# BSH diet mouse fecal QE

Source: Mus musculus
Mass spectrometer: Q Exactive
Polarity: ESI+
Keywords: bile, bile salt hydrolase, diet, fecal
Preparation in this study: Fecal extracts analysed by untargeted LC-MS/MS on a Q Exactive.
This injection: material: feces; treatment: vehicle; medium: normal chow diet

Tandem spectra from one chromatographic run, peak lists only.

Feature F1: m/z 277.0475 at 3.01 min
• 277.048   1.000
• 190.416   0.064
• 108.193   0.062
• 90.467   0.054

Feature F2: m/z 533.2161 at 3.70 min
• 533.216   0.244
• 413.267   0.134
• 142.939   1.000
